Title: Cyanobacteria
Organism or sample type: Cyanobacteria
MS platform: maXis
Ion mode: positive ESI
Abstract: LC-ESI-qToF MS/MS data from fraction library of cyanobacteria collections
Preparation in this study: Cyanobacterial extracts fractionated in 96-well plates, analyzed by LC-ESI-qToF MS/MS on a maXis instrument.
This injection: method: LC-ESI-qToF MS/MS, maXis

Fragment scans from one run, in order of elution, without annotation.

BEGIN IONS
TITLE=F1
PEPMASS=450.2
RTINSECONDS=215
137.0 12
214.9 15
370.2 12
372.2 14
374.6 12
409.0 13
409.6 12
448.3 15
450.2 100
450.5 15
END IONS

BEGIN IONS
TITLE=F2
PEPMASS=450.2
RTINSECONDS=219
152.0 2
304.1 3
365.2 3
365.9 2
374.2 3
397.2 2
426.3 2
448.2 3
450.1 3
450.2 100
END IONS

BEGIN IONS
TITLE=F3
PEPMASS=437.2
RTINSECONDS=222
165.2 5
202.3 5
279.2 5
288.9 5
355.2 4
360.9 5
367.2 9
378.1 7
420.0 6
437.2 100
END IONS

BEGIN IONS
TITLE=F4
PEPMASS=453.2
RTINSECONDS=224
140.1 5
158.9 5
191.4 6
208.6 5
214.9 5
275.1 5
373.2 5
450.2 10
451.2 7
453.2 100
END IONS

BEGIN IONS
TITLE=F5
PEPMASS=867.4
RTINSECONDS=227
297.1 6
437.2 17
453.2 100
453.2 6
454.2 34
455.2 15
456.2 10
643.0 6
786.2 8
786.3 8
END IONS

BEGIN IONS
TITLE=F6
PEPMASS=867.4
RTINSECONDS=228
296.9 6
451.8 6
452.3 5
453.2 100
454.0 5
454.2 48
455.2 20
456.2 6
472.8 5
670.9 6
END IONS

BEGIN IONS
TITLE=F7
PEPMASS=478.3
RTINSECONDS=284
152.1 2
262.9 2
270.0 2
276.1 2
307.7 2
347.9 2
361.9 2
460.2 2
470.1 2
478.2 100
END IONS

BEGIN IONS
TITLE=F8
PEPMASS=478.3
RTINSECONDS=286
478.2 100
END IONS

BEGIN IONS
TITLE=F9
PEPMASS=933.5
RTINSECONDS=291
155.0 4
227.0 4
476.2 4
478.2 100
479.2 34
480.2 42
481.2 10
764.6 4
857.7 4
883.3 4
END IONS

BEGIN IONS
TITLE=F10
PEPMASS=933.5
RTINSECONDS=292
435.5 2
478.2 100
479.2 28
480.2 41
481.2 13
END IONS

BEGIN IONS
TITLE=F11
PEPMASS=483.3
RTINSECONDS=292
333.6 2
422.9 2
427.4 2
474.2 2
479.2 3
479.3 3
480.1 3
480.2 100
481.2 52
481.3 2
END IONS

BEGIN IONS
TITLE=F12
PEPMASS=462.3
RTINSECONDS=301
111.1 11
219.1 13
245.0 10
331.2 9
352.2 10
387.1 10
409.2 10
427.2 22
434.1 13
462.2 100
END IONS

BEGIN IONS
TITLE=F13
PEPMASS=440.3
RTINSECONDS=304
140.1 11
149.1 18
186.0 11
202.1 20
390.2 15
408.2 100
409.2 25
410.2 29
411.2 12
440.3 18
END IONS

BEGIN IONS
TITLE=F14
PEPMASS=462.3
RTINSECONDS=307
242.9 1
392.4 1
394.9 1
428.2 1
459.2 1
460.2 1
462.2 1
462.2 100
462.4 1
462.6 1
END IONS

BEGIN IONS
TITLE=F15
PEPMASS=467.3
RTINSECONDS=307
134.0 7
220.9 7
299.8 7
329.2 6
375.4 6
382.1 6
462.2 6
464.2 100
465.2 56
467.3 15
END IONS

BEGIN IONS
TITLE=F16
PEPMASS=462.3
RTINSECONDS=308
378.2 1
427.2 1
442.2 1
462.2 100
462.3 1
END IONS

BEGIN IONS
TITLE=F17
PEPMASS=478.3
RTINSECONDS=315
178.5 2
189.0 2
219.1 2
320.9 2
331.2 2
364.7 2
370.1 2
476.3 2
478.2 2
478.2 100
END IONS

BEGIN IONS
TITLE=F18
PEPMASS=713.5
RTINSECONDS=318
143.9 6
168.9 6
395.2 7
421.3 6
422.9 7
609.9 6
658.8 7
670.7 7
676.4 7
713.4 100
END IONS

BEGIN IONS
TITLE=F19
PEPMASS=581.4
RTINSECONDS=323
155.1 4
250.1 5
263.1 4
282.1 4
311.9 8
335.1 5
345.0 5
404.4 5
522.8 6
581.4 100
END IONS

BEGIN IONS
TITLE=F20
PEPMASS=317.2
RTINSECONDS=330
99.1 4
102.0 4
103.0 4
132.3 4
236.1 4
248.2 4
298.9 6
298.9 4
315.2 14
317.2 100
END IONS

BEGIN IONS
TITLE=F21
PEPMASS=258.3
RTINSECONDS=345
140.1 9
166.5 9
186.6 9
197.0 9
205.7 9
207.0 10
219.1 12
256.3 16
256.3 23
258.3 100
END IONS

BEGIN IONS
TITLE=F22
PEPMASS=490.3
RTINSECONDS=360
100.1 1
288.9 1
337.2 1
362.3 2
394.3 1
415.9 1
430.9 1
431.0 1
442.0 1
490.3 100
END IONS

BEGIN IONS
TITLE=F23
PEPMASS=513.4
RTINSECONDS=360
161.1 6
332.3 6
372.3 8
416.3 36
417.3 13
450.9 5
452.2 6
467.2 7
511.2 8
513.3 100
END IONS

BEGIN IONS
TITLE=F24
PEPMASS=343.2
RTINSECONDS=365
100.1 8
135.2 7
207.1 9
250.9 8
282.9 11
305.5 9
314.4 8
325.7 9
341.2 8
343.1 100
END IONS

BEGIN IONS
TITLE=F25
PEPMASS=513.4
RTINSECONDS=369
372.3 2
416.3 44
417.3 10
418.3 2
513.3 100
END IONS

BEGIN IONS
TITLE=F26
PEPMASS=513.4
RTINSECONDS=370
372.3 2
416.3 37
417.3 8
418.3 2
513.3 100
END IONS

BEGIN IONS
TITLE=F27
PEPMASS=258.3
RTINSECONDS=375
159.0 9
189.2 7
201.6 9
202.8 8
227.1 7
256.3 14
256.3 23
258.2 7
258.3 100
258.7 8
END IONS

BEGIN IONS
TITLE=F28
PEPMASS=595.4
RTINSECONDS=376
159.0 2
171.1 3
227.0 3
237.0 3
288.9 3
310.2 3
331.2 3
548.8 3
593.3 3
595.4 100
END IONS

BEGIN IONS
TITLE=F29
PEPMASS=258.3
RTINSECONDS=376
113.4 9
133.1 8
160.0 7
163.1 9
208.6 8
222.0 8
227.1 9
238.1 8
256.3 12
258.3 100
END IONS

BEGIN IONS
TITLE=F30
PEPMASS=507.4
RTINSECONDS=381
127.0 3
250.1 4
403.9 3
408.9 3
439.1 3
446.6 3
504.3 6
505.2 3
507.3 8
507.3 100
END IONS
